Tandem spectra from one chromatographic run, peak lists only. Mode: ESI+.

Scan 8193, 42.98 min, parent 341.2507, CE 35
intense (> 50 %): [323.2441]
moderate (10–50 %): [231.1035, 135.1342, 247.2469, 324.2855]
faint (≤ 10 %): [121.0836, 149.1885, 245.1467, 299.2556, 305.3420, 187.1350, 107.0946, 163.1908]

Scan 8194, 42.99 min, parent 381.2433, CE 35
intense (> 50 %): [311.9552]
moderate (10–50 %): [363.2282, 312.9784]
faint (≤ 10 %): [364.3705, 314.0121]

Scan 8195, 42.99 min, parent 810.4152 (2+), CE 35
intense (> 50 %): [737.0610, 736.3062, 680.0054]
moderate (10–50 %): [1164.4438, 666.0660, 788.1078, 681.0378, 1165.4558, 802.0241, 1221.4728, 1065.4976, 723.0593, 722.3881]
faint (≤ 10 %): [1222.5505]

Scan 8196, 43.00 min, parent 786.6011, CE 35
intense (> 50 %): [502.3500, 524.4728, 506.5038]
moderate (10–50 %): [768.4388, 586.0686, 461.3726, 603.4865, 767.5970]
faint (≤ 10 %): [769.1107, 749.8115, 480.8606, 739.4863, 688.7986, 622.7481]

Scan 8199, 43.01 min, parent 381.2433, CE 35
intense (> 50 %): [311.9649]
moderate (10–50 %): [363.2094, 312.9191]
faint (≤ 10 %): [364.1907, 313.9051]

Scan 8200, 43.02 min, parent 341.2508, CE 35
intense (> 50 %): [323.1880]
moderate (10–50 %): [324.2823, 135.1256, 231.1487]
faint (≤ 10 %): [121.1532, 245.1000, 149.1921, 299.2759, 107.0798, 305.2485, 187.1173]

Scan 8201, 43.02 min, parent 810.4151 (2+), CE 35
intense (> 50 %): [736.4150, 737.0450]
moderate (10–50 %): [680.5082, 679.8191, 1164.4386, 801.8753, 788.0746, 722.6334, 1165.5464, 1065.3716, 666.5845, 1221.4775, 665.8601]
faint (≤ 10 %): [793.6235]

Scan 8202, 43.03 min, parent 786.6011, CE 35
intense (> 50 %): [502.4197, 506.3933]
moderate (10–50 %): [524.3607, 728.0611, 574.2690, 603.4214, 752.3361, 732.8202, 741.2964]
faint (≤ 10 %): [768.3793, 778.1911, 523.3352, 667.7621, 707.8790]

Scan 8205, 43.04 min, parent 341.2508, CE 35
intense (> 50 %): [323.2518]
moderate (10–50 %): [324.3108, 135.1305, 247.2669, 231.1178]
faint (≤ 10 %): [121.1147, 305.1564, 245.2305, 299.1804, 187.1535, 157.0454]

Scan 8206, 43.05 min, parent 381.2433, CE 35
intense (> 50 %): [311.9468]
moderate (10–50 %): [363.1973, 312.9378]
faint (≤ 10 %): [313.9465, 364.3462]

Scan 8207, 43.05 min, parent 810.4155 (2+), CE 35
intense (> 50 %): [736.5980]
moderate (10–50 %): [679.8597, 680.5450, 1164.4684, 737.6273, 801.8195, 666.1331, 1165.4980]
faint (≤ 10 %): [1065.4819, 723.0698, 787.8807, 1221.5636, 788.5027, 722.4088]

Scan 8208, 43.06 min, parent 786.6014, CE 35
intense (> 50 %): [524.1801]
moderate (10–50 %): [506.3962, 502.3607, 768.3201, 548.7319, 523.5654, 727.1443]
faint (≤ 10 %): [443.4342, 777.2379, 537.6690, 408.4314, 541.1938, 519.9655, 524.7947]

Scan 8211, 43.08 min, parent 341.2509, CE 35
intense (> 50 %): [323.2167]
moderate (10–50 %): [324.2632, 247.2755]
faint (≤ 10 %): [135.1572, 121.1378, 231.0710, 245.0996, 149.1776, 299.2104, 305.2218, 187.0802, 147.0425]

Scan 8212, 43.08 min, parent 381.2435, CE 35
intense (> 50 %): [311.9661]
moderate (10–50 %): [363.2950, 312.9651]
faint (≤ 10 %): [313.9636, 364.3004]

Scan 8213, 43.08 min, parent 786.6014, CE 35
intense (> 50 %): [749.9800, 748.9538, 524.2690, 523.2460]
moderate (10–50 %): [750.8640, 502.3517, 525.3593, 506.4296]
faint (≤ 10 %): [493.3198, 494.1353, 768.3626, 767.1333, 766.2944, 731.2612]

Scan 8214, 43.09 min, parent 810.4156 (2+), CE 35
intense (> 50 %): [736.3992, 680.0377, 737.0026, 802.0607]
moderate (10–50 %): [1164.4684, 788.0685, 722.6948, 666.0906, 1165.5496, 1065.4359, 1221.4803, 801.4280, 994.3470]
faint (≤ 10 %): [793.1741]

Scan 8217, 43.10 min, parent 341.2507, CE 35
intense (> 50 %): [323.2648]
moderate (10–50 %): [324.3171, 247.2413]
faint (≤ 10 %): [135.0835, 121.0941, 245.2178, 322.3536, 231.1435, 305.2812, 299.2886, 107.0815, 187.1079, 259.1389]

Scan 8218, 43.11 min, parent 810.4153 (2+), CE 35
intense (> 50 %): [736.3862, 737.0584, 680.0391]
moderate (10–50 %): [1164.4731, 788.1590, 722.6138, 681.0497, 1165.4968, 802.0193, 665.8291, 1221.5060, 1065.4087, 666.5518]
faint (≤ 10 %): [1222.5454]

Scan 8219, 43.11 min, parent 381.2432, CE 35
intense (> 50 %): [311.9237]
moderate (10–50 %): [363.2309, 312.9788]
faint (≤ 10 %): [314.0489, 364.2395]

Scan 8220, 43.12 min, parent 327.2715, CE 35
intense (> 50 %): [309.1652]
faint (≤ 10 %): [249.2965, 213.1605, 227.1454, 129.1010, 143.0322, 281.1163, 291.1766, 155.0914, 157.1692, 199.1762]

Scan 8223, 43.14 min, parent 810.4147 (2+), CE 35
intense (> 50 %): [736.5559]
moderate (10–50 %): [679.8435, 680.4439, 737.5399, 1164.5007, 788.0329, 801.8247, 1165.4365]
faint (≤ 10 %): [681.1292, 1065.3821, 723.1019, 665.8275, 722.3920, 1221.5048]

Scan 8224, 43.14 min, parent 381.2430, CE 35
intense (> 50 %): [311.9429]
moderate (10–50 %): [363.1868, 313.0736]
faint (≤ 10 %): [313.9862, 364.3530]

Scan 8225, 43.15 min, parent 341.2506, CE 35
intense (> 50 %): [323.2197]
moderate (10–50 %): [324.2307, 247.2006]
faint (≤ 10 %): [135.1184, 121.1410, 245.1876, 299.2529, 149.1710, 305.2129, 107.1448]

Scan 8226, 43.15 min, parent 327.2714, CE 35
intense (> 50 %): [309.1407]
faint (≤ 10 %): [249.2073, 227.1292, 213.2462, 129.1124, 291.3114, 143.0186, 155.0394, 199.1781, 281.3480, 157.0295, 171.1663]

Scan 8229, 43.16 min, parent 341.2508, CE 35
intense (> 50 %): [323.1907]
moderate (10–50 %): [324.2375, 247.2623]
faint (≤ 10 %): [135.1797, 121.1394, 245.1723, 149.1273, 305.2682, 299.0993, 187.1525, 109.0592]

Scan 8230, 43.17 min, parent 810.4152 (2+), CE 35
intense (> 50 %): [736.3942, 737.1044, 679.8300]
moderate (10–50 %): [680.4644, 1164.4888, 788.0659, 1165.5256, 801.7443, 681.0735, 666.5018, 722.4040, 1065.4333, 723.1896, 1221.5815]

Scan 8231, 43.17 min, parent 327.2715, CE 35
intense (> 50 %): [309.2090]
moderate (10–50 %): [310.2473]
faint (≤ 10 %): [249.2177, 213.0479, 129.0209, 227.2564, 307.3211, 143.0226, 199.2214, 155.1001, 281.2698, 291.3469, 248.2727, 97.1294]

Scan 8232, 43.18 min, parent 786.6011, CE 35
intense (> 50 %): [502.3280, 506.4441, 524.1595]
moderate (10–50 %): [603.3107, 728.3630, 767.9487, 525.1873, 520.4062, 753.7275, 694.3782, 630.3793, 462.4623, 443.0330, 543.5778]

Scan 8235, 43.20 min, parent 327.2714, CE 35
intense (> 50 %): [309.2806]
moderate (10–50 %): [310.2506]
faint (≤ 10 %): [249.2593, 213.1104, 129.0540, 143.0878, 227.1659, 171.1964, 291.3263, 111.0292, 281.2181, 169.1288, 157.1537, 307.1490]

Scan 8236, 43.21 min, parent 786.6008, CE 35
intense (> 50 %): [748.7505, 750.1234, 523.3332, 524.3168, 749.4440]
moderate (10–50 %): [522.6374, 506.2897, 493.1713, 766.7903, 525.3289, 751.0615, 511.2213]
faint (≤ 10 %): [494.2464, 502.2609]

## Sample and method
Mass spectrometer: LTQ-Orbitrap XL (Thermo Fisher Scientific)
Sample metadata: a blank or control run
Data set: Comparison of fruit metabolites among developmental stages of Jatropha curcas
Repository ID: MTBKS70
